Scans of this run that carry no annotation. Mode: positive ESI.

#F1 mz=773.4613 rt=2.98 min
	398.239; 100
	129.104; 18
	664.711; 13
	120.082; 11
	523.270; 11
	240.173; 11
	399.250; 10
	159.073; 7
	127.126; 7
	362.220; 7

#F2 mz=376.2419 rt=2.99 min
	302.189; 100
	292.206; 77
	293.188; 53
	303.190; 47
	209.126; 45
	208.147; 34
	218.132; 27
	275.177; 26
	358.248; 24
	125.071; 20

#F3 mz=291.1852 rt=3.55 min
	249.186; 100
	233.154; 19
	250.189; 17
	234.156; 4
	161.095; 4

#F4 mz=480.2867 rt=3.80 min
	339.289; 100
	308.293; 22
	340.292; 21
	265.248; 6
	95.085; 5
	121.099; 4
	309.302; 3

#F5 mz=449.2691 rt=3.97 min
	105.068; 100
	409.210; 91
	135.081; 86

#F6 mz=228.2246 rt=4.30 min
	118.968; 100
	119.970; 69
	100.934; 53
	102.097; 48
	116.123; 30

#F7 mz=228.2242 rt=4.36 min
	116.973; 100
	102.092; 90
	116.106; 47
	145.929; 30
	107.090; 23
	130.124; 23
	97.969; 22
	128.953; 20

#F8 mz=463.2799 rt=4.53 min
	272.619; 100

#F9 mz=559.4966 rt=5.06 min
	263.238; 100
	245.229; 71
	280.265; 56
	95.085; 45
	109.100; 39
	123.116; 27
	264.244; 20
	147.120; 20
	246.229; 18
	137.132; 16

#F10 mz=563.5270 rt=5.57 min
	282.281; 100
	247.244; 25
	265.254; 24
	283.283; 16
	135.119; 7
	114.093; 6
	248.246; 6
	97.099; 6
	95.086; 6
	121.104; 5

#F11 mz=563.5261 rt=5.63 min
	282.280; 100
	265.257; 32
	283.282; 27
	247.247; 19
	111.119; 17
	248.278; 11
	226.218; 11
	284.288; 10
	135.115; 9
	163.151; 9

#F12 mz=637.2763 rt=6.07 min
	581.242; 100
	525.175; 38
	582.243; 34
	393.086; 34
	337.023; 33
	469.117; 10
	526.185; 10
	394.089; 9
	583.241; 7
	147.119; 7

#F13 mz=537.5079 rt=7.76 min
	282.282; 100
	283.285; 20
	299.308; 11
	281.298; 8
	300.312; 4

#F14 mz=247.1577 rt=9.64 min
	124.089; 100
	148.092; 13
	107.062; 11
	149.097; 8
	95.060; 8
	165.111; 7
	125.088; 6
	215.140; 5
	189.122; 5

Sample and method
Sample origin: Mus musculus
Mass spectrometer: micrOTOF-Q II
Preparation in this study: Heart tissue extracted into aqueous and organic phases; analysed by LC-MS on a micrOTOF-Q II.
Material: heart tissue
Treatment: infected with Trypanosoma cruzi
Strain: C3H/HeJ
Study: Determinants of Chagas disease progression
Keywords: Chagas disease, Trypanosoma cruzi, heart, cardiac, GNPS, mouse
